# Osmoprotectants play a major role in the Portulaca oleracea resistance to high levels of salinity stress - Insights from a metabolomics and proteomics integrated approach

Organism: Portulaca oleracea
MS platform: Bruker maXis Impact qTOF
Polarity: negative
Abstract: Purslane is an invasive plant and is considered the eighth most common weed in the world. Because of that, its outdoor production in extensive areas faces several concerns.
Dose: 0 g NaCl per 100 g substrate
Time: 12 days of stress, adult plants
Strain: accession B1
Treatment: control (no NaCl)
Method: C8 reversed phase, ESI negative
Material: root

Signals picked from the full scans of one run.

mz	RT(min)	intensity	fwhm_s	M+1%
312.8	15.81	6.5e2	5	-
459.3	15.83	7.0e2	3	-
121.0	15.93	8.6e2	26	-
397.2	15.94	1.1e3	21	-
103.0	15.94	7.2e2	7	-
157.0	15.95	5.8e2	4	-
212.9	15.96	8.2e2	9	-
160.9	15.99	7.1e2	15	-
305.2	15.99	6.2e2	6	-
316.9	16.02	6.3e2	7	-
212.9	16.08	6.8e2	4	-
434.3	16.09	6.1e2	5	-
89.0	16.09	2.9e3	90	-
294.2	16.10	1.1e3	18	-
361.2	16.11	7.2e2	5	-
421.2	16.11	2.4e3	19	-
293.2	16.13	5.6e3	18	-
103.0	16.18	6.3e2	4	-
323.2	16.25	7.9e2	18	-
434.3	16.25	5.9e2	4	-
121.0	16.26	7.3e2	4	-
145.9	16.28	7.2e2	5	-
103.0	16.29	8.6e2	4	-
327.2	16.31	7.2e2	3	-
367.3	16.32	9.5e2	4	-
212.9	16.34	6.2e2	3	-
316.9	16.35	6.0e2	2	-
157.0	16.36	7.4e2	16	-
316.9	16.41	7.7e2	8	-
181.0	16.42	1.2e3	31	-
145.9	16.44	9.0e2	8	-
434.3	16.44	6.4e2	4	-
501.2	16.45	5.6e2	2	-
103.0	16.51	8.3e2	3	-
379.2	16.51	9.9e2	48	-
407.2	16.52	1.4e3	76	-
145.9	16.54	7.4e2	3	-
121.0	16.57	7.8e2	24	-
181.0	16.60	7.1e2	5	-
433.3	16.65	5.3e4	4	-
569.2	16.65	1.2e3	15	-
506.3	16.65	7.4e2	7	-
501.2	16.67	9.2e3	6	25
491.2	16.67	9.8e2	11	-
517.2	16.67	1.4e3	11	-
100.9	16.71	9.4e2	17	-
433.3	16.71	6.4e4	6	23
501.2	16.71	1.0e4	4	-
165.0	16.72	1.2e3	80	-
518.2	16.73	6.9e2	9	-
84.0	16.74	1.4e3	73	-
265.1	16.74	1.3e3	13	-
327.2	16.80	1.8e3	23	-
325.2	16.81	3.9e4	27	-
316.9	16.84	5.5e2	2	-
409.1	16.85	7.3e2	3	-
326.2	16.86	6.6e3	27	-
297.2	16.87	2.0e3	60	-
394.2	16.91	1.4e3	18	-
100.9	16.91	9.2e2	9	-
393.2	16.92	5.5e3	19	-
379.2	16.93	1.0e3	22	-
461.2	16.95	9.8e2	10	-
407.2	16.96	1.0e3	19	-
520.9	16.97	7.4e2	2	-
212.9	16.97	6.6e2	6	-
293.0	16.97	5.8e2	1	-
316.9	16.97	6.5e3	5	-
384.9	16.97	2.3e3	5	-
452.9	16.97	1.6e3	3	-
529.1	16.97	1.1e3	6	-
238.9	16.97	7.3e2	10	-
306.9	16.98	8.8e2	3	-
249.0	17.00	8.5e3	8	-
400.9	17.00	1.8e3	7	-
181.0	17.00	3.6e3	11	-
468.9	17.01	1.4e3	6	-
103.0	17.01	1.2e3	12	-
238.9	17.01	7.3e2	10	-
434.3	17.01	6.6e2	2	-
100.9	17.01	8.5e2	6	-
113.0	17.02	1.9e4	12	-
332.9	17.02	3.5e3	7	-
160.9	17.02	8.7e2	3	-
264.9	17.03	3.9e3	7	-
500.8	17.03	8.6e2	4	-
484.9	17.03	1.1e3	7	-
348.9	17.04	2.2e3	5	-
432.9	17.04	9.1e2	5	-
322.9	17.04	8.2e2	2	-
416.9	17.05	1.7e3	6	-
280.9	17.06	1.9e3	5	-
196.9	17.06	1.4e3	6	-
129.0	17.06	3.3e3	6	-
364.9	17.07	9.3e2	8	-
130.0	17.10	2.0e3	3	-
333.1	17.11	1.8e3	3	-
409.1	17.11	1.4e3	6	-
340.2	17.11	8.2e2	4	-
407.2	17.11	7.9e2	2	-
